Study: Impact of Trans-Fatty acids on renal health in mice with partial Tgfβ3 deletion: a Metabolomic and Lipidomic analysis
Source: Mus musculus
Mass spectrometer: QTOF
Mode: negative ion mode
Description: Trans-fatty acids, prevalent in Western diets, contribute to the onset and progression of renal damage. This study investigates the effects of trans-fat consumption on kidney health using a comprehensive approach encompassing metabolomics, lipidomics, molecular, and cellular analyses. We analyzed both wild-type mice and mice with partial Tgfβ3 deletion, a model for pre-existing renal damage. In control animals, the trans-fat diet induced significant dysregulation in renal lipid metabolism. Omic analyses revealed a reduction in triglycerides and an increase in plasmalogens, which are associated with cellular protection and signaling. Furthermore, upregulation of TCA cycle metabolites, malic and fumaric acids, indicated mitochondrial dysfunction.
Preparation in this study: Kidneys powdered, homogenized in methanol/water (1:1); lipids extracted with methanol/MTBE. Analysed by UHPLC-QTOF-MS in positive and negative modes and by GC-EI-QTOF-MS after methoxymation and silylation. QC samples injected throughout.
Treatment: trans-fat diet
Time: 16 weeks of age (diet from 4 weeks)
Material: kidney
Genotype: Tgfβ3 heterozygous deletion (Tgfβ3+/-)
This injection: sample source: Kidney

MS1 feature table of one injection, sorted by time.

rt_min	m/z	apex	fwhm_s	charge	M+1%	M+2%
0.19	281.965	1.3e3	21	-	-	-
0.27	248.962	1.0e3	24	-	-	-
0.39	236.952	1.5e3	13	-	-	-
0.62	218.869	3.9e3	4	-	-	-
0.62	263.866	3.4e3	4	-	-	-
0.62	174.878	3.0e3	4	-	-	-
0.62	262.859	2.9e3	4	-	-	-
0.62	144.944	2.8e3	5	-	-	-
0.62	288.937	1.9e3	5	-	-	-
0.62	305.861	1.9e3	4	-	-	-
0.62	176.950	1.6e3	14	-	-	-
0.62	275.907	1.4e3	6	-	-	-
0.62	215.865	1.4e3	4	-	-	-
0.62	86.954	1.2e3	3	-	-	-
0.62	171.876	1.1e3	7	-	-	-
0.62	236.968	9.8e2	9	-	-	-
0.62	278.905	9.7e2	12	-	-	-
0.64	159.981	3.4e3	5	-	-	-
0.64	188.932	2.1e3	5	-	-	-
0.64	70.999	2.0e3	4	-	-	-
0.64	521.774	1.3e3	5	-	-	-
0.65	189.932	3.4e3	5	-	-	-
0.65	104.929	3.2e3	5	-	-	-
0.65	226.966	3.2e3	3	-	-	-
0.65	294.954	2.3e3	4	-	-	-
0.65	181.976	1.6e3	5	-	-	-
0.65	297.901	1.6e3	5	-	-	-
0.65	260.917	1.2e3	10	-	-	-
0.69	131.083	2.7e3	5	-	-	-
0.70	394.054	3.7e3	4	-	-	-
0.70	144.066	3.7e3	3	-	-	-
0.70	275.107	2.4e3	4	-	-	-
0.72	430.044	3.7e3	7	-	-	-
0.72	173.008	3.5e3	8	-	-	-
0.72	204.003	3.4e3	4	-	-	-
0.72	71.013	3.4e3	5	-	-	-
0.72	117.018	3.2e3	3	-	-	-
0.72	129.018	3.1e3	8	-	-	-
0.72	379.084	3.0e3	6	-	-	-
0.72	250.992	2.9e3	5	-	-	-
0.72	143.045	2.9e3	4	-	-	-
0.72	235.940	2.7e3	8	-	-	-
0.72	95.933	2.7e3	4	-	-	-
0.72	356.007	2.4e3	6	-	-	-
0.72	256.057	2.2e3	4	-	-	-
0.72	140.033	2.0e3	6	-	-	-
0.72	341.108	1.6e3	12	-	-	-
0.72	189.987	1.6e3	5	-	-	-
0.72	189.971	1.4e3	9	-	-	-
0.74	544.080	3.7e3	4	-	-	-
0.74	466.123	3.6e3	4	-	-	-
0.74	124.989	3.6e3	5	-	-	-
0.74	94.979	3.5e3	5	-	-	-
0.74	178.016	3.1e3	7	-	-	-
0.74	101.023	3.0e3	8	-	-	-
0.74	79.956	3.0e3	4	-	-	-
0.74	368.075	3.0e3	4	-	-	-
0.74	669.094	2.7e3	4	-	-	-
0.74	439.068	2.6e3	5	-	-	-
0.74	424.120	2.1e3	5	-	-	-
0.74	313.098	2.0e3	5	-	-	-
0.74	377.018	1.9e3	7	-	-	-
0.74	494.986	1.8e3	4	-	-	-
0.74	225.016	1.7e3	4	-	-	-
0.74	500.015	1.5e3	4	-	-	-
0.74	96.920	1.4e3	4	-	-	-
0.74	513.000	1.4e3	5	-	-	-
0.74	545.074	1.4e3	5	-	-	-
0.75	429.090	3.8e3	4	-	-	-
0.75	631.138	3.5e3	4	-	-	-
0.75	411.106	3.5e3	5	-	-	-
0.75	436.006	2.8e3	7	-	-	-
0.75	277.072	2.6e3	7	-	-	-
0.75	455.042	2.6e3	5	-	-	-
0.75	172.989	2.3e3	9	-	-	-
0.75	560.150	2.3e3	5	-	-	-
0.75	253.049	2.3e3	9	-	-	-
0.75	450.137	2.2e3	5	-	-	-
0.75	324.093	2.1e3	8	-	-	-
0.75	212.000	2.1e3	8	-	-	-
0.75	147.029	2.1e3	8	-	-	-
0.75	338.108	2.0e3	10	-	-	-
0.75	742.187	1.9e3	4	-	-	-
0.75	375.130	1.9e3	8	-	-	-
0.75	177.039	1.8e3	5	-	-	-
0.75	85.029	1.7e3	6	-	-	-
0.75	649.190	1.6e3	4	-	-	-
0.75	148.006	1.6e3	10	-	-	-
0.75	244.976	1.6e3	6	-	-	-
0.75	308.096	1.5e3	6	-	-	-
0.75	453.103	1.4e3	4	-	-	-
0.75	582.133	1.1e3	4	-	-	-
0.75	497.023	1.1e3	5	-	-	-
0.77	549.174	3.9e3	6	-	-	-
0.77	114.022	3.1e3	9	-	-	-
0.77	638.213	2.8e3	4	-	-	-
0.77	471.150	2.5e3	7	-	-	-
0.77	385.137	2.3e3	6	-	-	-
0.77	389.129	2.2e3	7	-	-	-
0.77	187.006	2.2e3	5	-	-	-
0.77	594.146	2.1e3	5	-	-	-
0.77	410.100	1.9e3	5	-	-	-
0.77	181.837	1.8e3	4	-	-	-
0.77	258.953	1.8e3	6	-	-	-
0.77	333.058	1.8e3	5	-	-	-
0.77	605.096	1.6e3	4	-	-	-
0.77	551.172	1.5e3	5	-	-	-
0.77	271.913	1.3e3	5	-	-	-
0.77	255.087	1.2e3	7	-	-	-
0.77	516.057	1.2e3	5	-	-	-
0.79	235.857	3.2e3	4	-	-	-
0.79	146.982	3.1e3	6	-	-	-
0.79	219.844	3.1e3	6	-	-	-
0.79	170.868	2.9e3	5	-	-	-
0.79	149.898	2.8e3	4	-	-	-
0.79	376.066	2.6e3	9	-	-	-
0.79	243.899	2.6e3	5	-	-	-
0.79	344.111	2.5e3	6	-	-	-
0.79	215.887	2.5e3	5	-	-	-
0.79	156.892	2.4e3	5	-	-	-
0.79	144.871	2.4e3	6	-	-	-
0.79	107.049	2.4e3	8	-	-	-
0.79	524.176	2.2e3	6	-	-	-
0.79	289.906	2.1e3	8	-	-	-
0.79	142.875	2.1e3	6	-	-	-
0.79	287.925	1.9e3	5	-	-	-
0.79	349.857	1.7e3	4	-	-	-
0.79	313.881	1.5e3	4	-	-	-
0.79	236.020	1.4e3	5	-	-	-
0.79	166.864	1.3e3	6	-	-	-
0.80	91.911	3.2e3	8	-	-	-
0.80	217.051	2.8e3	5	-	-	-
0.80	148.908	2.8e3	7	-	-	-
0.80	363.925	2.7e3	8	-	-	-
0.80	365.922	2.1e3	8	-	-	-
0.80	217.929	2.0e3	5	-	-	-
0.80	118.899	1.9e3	4	-	-	-
0.80	570.172	1.9e3	5	-	-	-
0.80	269.940	1.8e3	7	-	-	-
0.80	189.054	1.6e3	6	-	-	-
0.80	125.097	1.3e3	11	-	-	-
0.80	103.039	1.2e3	6	-	-	-
0.80	93.908	9.5e2	4	-	-	-
0.82	122.876	3.1e3	5	-	-	-
0.82	180.917	2.5e3	6	-	-	-
0.82	794.950	1.8e3	60	-	-	-
0.82	1010.026	1.6e3	6	-	-	-
0.82	68.996	1.6e3	12	-	-	-
0.82	228.986	1.5e3	8	-	-	-
0.82	171.102	1.2e3	7	-	-	-
0.82	169.047	1.1e3	10	-	-	-
0.82	444.029	9.9e2	7	-	-	-
0.84	134.865	3.1e3	13	-	-	-
0.84	559.204	2.3e3	10	-	-	-
0.84	213.015	2.0e3	4	-	-	-
0.84	144.960	1.7e3	6	-	-	-
0.84	197.991	1.6e3	5	-	-	-
0.84	117.055	1.6e3	4	-	-	-
0.84	241.073	1.5e3	4	-	-	-
0.84	382.002	1.5e3	4	-	-	-
0.84	328.958	1.4e3	20	-	-	-
0.84	730.954	1.3e3	42	-	-	-
0.84	279.125	1.3e3	6	-	-	-
0.84	370.090	1.3e3	14	-	-	-
0.84	629.135	1.2e3	13	-	-	-
0.84	144.991	1.2e3	9	-	-	-
0.84	386.062	1.1e3	8	-	-	-
0.84	1008.011	1.1e3	6	-	-	-
0.84	277.974	1.0e3	6	-	-	-
0.84	253.009	1.0e3	7	-	-	-
0.85	322.044	3.0e3	15	-	-	-
0.85	340.998	2.5e3	17	-	-	-
0.85	130.992	2.1e3	22	-	-	-
0.85	342.004	1.3e3	14	-	-	-
0.85	188.949	1.2e3	22	-	-	-
0.85	319.094	1.1e3	13	-	-	-
0.85	258.039	1.1e3	13	-	-	-
0.87	93.035	3.9e3	14	-	-	-
0.87	211.002	3.9e3	16	-	-	-
0.87	230.986	3.4e3	11	-	-	-
0.87	333.075	2.1e3	14	-	-	-
0.87	180.988	1.8e3	12	-	-	-
0.87	401.018	1.6e3	12	-	-	-
0.87	402.025	1.4e3	12	-	-	-
0.87	223.097	1.1e3	5	-	-	-
0.87	149.022	9.7e2	7	-	-	-
0.89	280.983	3.4e3	12	-	-	-
0.89	215.052	2.7e3	13	-	-	-
0.89	132.867	2.6e3	15	-	-	-
0.89	197.061	2.5e3	13	-	-	-
0.89	357.092	2.1e3	12	-	-	-
0.89	128.959	1.7e3	10	-	-	-
0.89	241.051	1.3e3	13	-	-	-
0.89	329.234	1.3e3	13	-	-	-
0.89	299.028	1.3e3	17	-	-	-
0.89	227.071	1.2e3	11	-	-	-
0.89	263.096	1.1e3	9	-	-	-
0.89	122.906	1.1e3	15	-	-	-
0.90	327.135	1.7e3	7	-	-	-
0.90	136.862	1.2e3	11	-	-	-
0.90	456.157	1.1e3	13	-	-	-
0.90	331.100	1.0e3	10	-	-	-
0.90	262.971	9.7e2	6	-	-	-
0.92	166.920	3.9e3	26	-	-	-
0.92	136.910	3.7e3	67	-	-	-
0.92	346.056	1.8e3	43	-	-	-
0.92	210.910	1.8e3	20	-	-	-
0.92	196.894	1.7e3	38	-	-	-
0.92	255.909	1.4e3	27	-	-	-
0.92	246.919	1.2e3	12	-	-	-
0.92	172.960	1.2e3	26	-	-	-
0.92	147.068	9.9e2	9	-	-	-
0.94	330.980	3.4e3	13	1	22	-
0.94	261.874	2.5e3	24	-	-	-
0.94	163.897	2.4e3	28	-	-	-
0.94	128.933	1.9e3	15	-	-	-
0.94	244.871	1.9e3	16	-	-	-
0.94	230.855	1.9e3	25	-	-	-
0.94	230.944	1.6e3	12	-	-	-
0.94	269.131	1.2e3	12	-	-	-
0.94	193.087	1.1e3	8	-	-	-
0.95	165.913	2.3e3	25	-	-	-
0.95	275.890	1.9e3	14	-	-	-
0.95	215.130	1.3e3	8	-	-	-
0.95	214.861	1.3e3	20	-	-	-
0.95	346.169	9.4e2	4	-	-	-
0.97	135.902	3.9e3	42	-	-	-
0.97	259.022	3.3e3	44	-	-	-
0.97	147.902	1.1e3	38	-	-	-
0.99	255.107	1.9e3	8	-	-	-
0.99	164.929	1.8e3	109	-	-	-
0.99	1047.937	1.4e3	30	-	-	-
0.99	229.848	1.2e3	30	-	-	-
1.00	380.977	3.1e3	14	-	-	-
1.00	186.936	1.3e3	131	-	-	-
1.00	325.054	1.1e3	14	-	-	-
1.02	267.114	2.6e3	5	1	20	-
1.02	459.204	1.3e3	7	-	-	-
1.02	181.064	9.9e2	12	-	-	-
1.02	241.893	9.8e2	27	-	-	-
1.04	558.119	2.0e3	6	-	-	-
1.04	236.105	1.8e3	5	-	-	-
1.04	61.989	1.7e3	36	-	-	-
1.05	290.091	2.3e3	14	-	-	-
1.05	344.154	2.2e3	5	-	-	-
1.05	430.974	2.2e3	15	-	-	-
1.05	498.290	1.7e3	9	1	39	-
1.05	221.154	1.5e3	6	-	-	-
1.05	200.955	9.8e2	28	-	-	-
1.07	241.145	2.8e3	4	-	-	-
1.07	328.159	1.1e3	7	-	-	-
1.09	348.096	1.3e3	14	-	-	-
1.09	252.161	1.2e3	7	-	-	-
1.10	247.857	1.3e3	33	-	-	-
1.14	480.970	2.1e3	15	-	-	-
1.17	309.205	1.4e3	5	-	-	-
1.17	158.943	1.3e3	51	-	-	-
1.19	283.137	3.7e3	7	1	25	-
1.19	311.223	3.4e3	10	1	30	-
1.20	387.287	1.3e3	6	-	-	-
1.22	393.114	1.0e3	13	-	-	-
1.24	234.912	9.7e2	24	-	-	-
1.25	239.904	9.6e2	10	-	-	-
1.29	530.967	1.7e3	13	-	-	-
1.30	327.186	9.6e2	14	-	-	-
1.32	315.254	2.4e3	6	-	-	-
1.32	983.992	1.9e3	176	-	-	-
1.32	335.223	1.2e3	14	-	-	-
1.37	269.213	1.4e3	10	-	-	-
1.37	307.159	1.0e3	5	-	-	-
1.39	329.953	9.9e2	58	-	-	-
1.40	333.136	2.2e3	5	-	-	-
1.40	1186.149	2.0e3	7	1	31	-
1.40	350.126	1.4e3	5	-	-	-
1.42	164.896	1.2e3	49	-	-	-
1.45	644.960	9.8e2	14	-	-	-
1.50	230.955	9.8e2	30	-	-	-
1.50	172.868	9.7e2	17	-	-	-
1.52	580.964	1.3e3	15	-	-	-
1.54	303.233	1.9e3	5	-	-	-
1.54	293.212	1.2e3	9	-	-	-
1.55	279.234	1.0e3	7	-	-	-
1.59	323.169	1.9e3	19	1	28	-
1.59	917.519	1.2e3	6	1	56	-
1.60	271.228	1.2e3	9	-	-	-
1.62	266.155	1.2e3	11	-	-	-
1.64	154.975	3.1e3	222	-	-	-
1.64	279.163	2.7e3	9	-	-	-
1.64	239.905	1.1e3	19	-	-	-
1.65	664.065	1.2e3	15	1	48	-
1.67	485.139	1.7e3	14	-	-	-
1.69	255.233	3.0e3	7	-	-	-
1.69	277.185	2.7e3	9	-	-	-
1.72	108.989	2.2e3	162	-	-	-
1.72	630.961	1.0e3	21	-	-	-
1.74	183.012	3.2e3	9	-	-	-
1.75	485.279	3.6e3	7	1	32	-
1.75	319.228	2.4e3	14	1	30	-
1.75	529.306	2.2e3	6	1	23	-
1.75	379.156	2.0e3	7	-	-	-
1.77	197.028	1.7e3	14	-	-	-
1.77	573.332	1.3e3	6	-	-	-
1.77	694.957	1.0e3	15	-	-	-
1.77	100.953	1.0e3	41	-	-	-
1.80	393.172	2.2e3	15	-	-	-
1.80	170.871	1.2e3	5	-	-	-
1.82	239.906	1.0e3	12	-	-	-
1.85	352.860	1.3e3	14	-	-	-
1.85	442.167	1.0e3	13	-	-	-
1.87	248.081	2.7e3	53	-	-	-
1.90	281.249	2.1e3	11	1	28	-
1.90	176.950	1.0e3	44	-	-	-
1.92	619.289	1.4e3	8	1	42	-
1.94	361.168	1.1e3	6	-	-	-
1.94	522.263	1.0e3	13	-	-	-
1.97	481.258	1.2e3	11	-	-	-
1.99	291.200	2.5e3	8	-	-	-
1.99	303.031	1.2e3	137	-	-	-
2.00	235.926	1.8e3	27	-	-	-
2.02	386.237	1.4e3	8	-	-	-
2.04	119.010	1.1e3	25	-	-	-
2.05	330.031	2.2e3	149	-	-	-
2.05	410.238	1.8e3	7	1	44	-
2.05	744.952	1.1e3	19	-	-	-
2.09	471.115	1.0e3	12	-	-	-
2.09	182.955	9.4e2	6	-	-	-
2.10	239.905	1.4e3	37	-	-	-
2.10	256.934	1.2e3	208	-	-	-
2.12	450.263	2.7e3	11	-	-	-
2.15	327.233	3.8e3	8	1	31	-
2.15	592.266	2.1e3	6	-	-	-
2.17	598.253	1.4e3	6	-	-	-
2.19	279.233	2.3e3	11	-	-	-
2.19	645.201	1.8e3	6	1	47	-
2.20	528.310	3.3e3	9	1	42	-
2.20	299.259	3.1e3	8	1	22	-
2.20	656.319	1.0e3	12	-	-	-
2.20	176.950	1.0e3	27	-	-	-
2.22	362.237	3.1e3	7	1	20	-
2.22	616.301	1.1e3	21	-	-	-
2.24	538.315	3.1e3	17	1	38	-
2.27	571.288	1.2e3	12	1	41	-
2.27	329.958	1.2e3	51	-	-	-
2.27	236.950	1.1e3	128	-	-	-
2.27	119.010	1.0e3	15	-	-	-
2.29	669.201	1.4e3	8	1	40	-
2.30	592.265	2.6e3	7	1	32	-
2.30	624.202	1.7e3	7	1	50	-
2.32	100.953	1.0e3	8	-	-	-
2.34	600.203	2.5e3	8	1	34	-
2.34	599.196	1.0e3	9	-	-	-
2.34	221.969	1.0e3	7	-	-	-
2.35	196.038	1.1e3	10	-	-	-
2.37	552.310	2.1e3	10	-	-	-
2.37	305.217	1.5e3	9	-	-	-
2.40	152.979	2.4e3	427	-	-	-
2.42	566.336	2.0e3	11	-	-	-
2.42	253.920	1.7e3	92	-	-	-
2.42	283.265	1.5e3	8	-	-	-
2.44	557.289	3.4e3	7	1	32	-
2.44	632.319	1.2e3	25	-	-	-
2.45	683.387	2.0e3	9	1	42	-
2.47	469.285	2.5e3	9	1	29	-
2.49	219.968	2.0e3	487	-	-	-
2.49	239.904	1.4e3	13	-	-	-
2.50	407.187	1.6e3	8	-	-	-
2.52	513.311	1.4e3	8	-	-	-
2.54	388.253	1.7e3	12	1	29	-
2.54	229.011	1.3e3	16	-	-	-
2.55	590.346	3.8e3	12	1	37	-
2.55	100.953	1.1e3	28	-	-	-
2.57	568.326	1.5e3	9	-	-	-
2.59	256.012	1.3e3	188	-	-	-
2.59	597.201	1.1e3	8	-	-	-
2.59	415.226	1.0e3	19	-	-	-
2.59	445.052	1.0e3	86	-	-	-
2.60	656.378	3.7e3	8	1	36	-
2.62	520.267	2.4e3	8	1	26	-
2.62	582.341	2.4e3	8	1	34	-
2.62	552.203	1.5e3	7	-	-	-
2.62	624.352	1.4e3	13	1	34	-
2.64	409.236	1.7e3	18	-	-	-
2.65	255.233	3.9e3	20	1	24	-
2.65	670.394	2.4e3	9	1	46	-
2.65	638.368	1.6e3	9	1	47	-
2.65	597.305	1.6e3	10	-	-	-
2.65	152.994	1.3e3	49	-	-	-
2.67	614.346	3.1e3	10	1	34	-
2.67	417.212	1.8e3	18	1	30	-
2.70	592.304	3.2e3	11	1	35	-
2.70	685.254	2.6e3	13	1	47	-
2.70	640.256	2.0e3	11	1	46	-
2.70	671.275	1.4e3	10	-	-	-
2.70	524.336	1.3e3	14	-	-	-
2.70	221.974	1.1e3	6	-	-	-
2.70	676.305	1.0e3	8	-	-	-
2.72	459.004	3.4e3	441	-	-	-
2.72	502.293	1.7e3	7	-	-	-
2.72	123.004	1.5e3	165	-	-	-
2.72	606.320	1.1e3	10	-	-	-
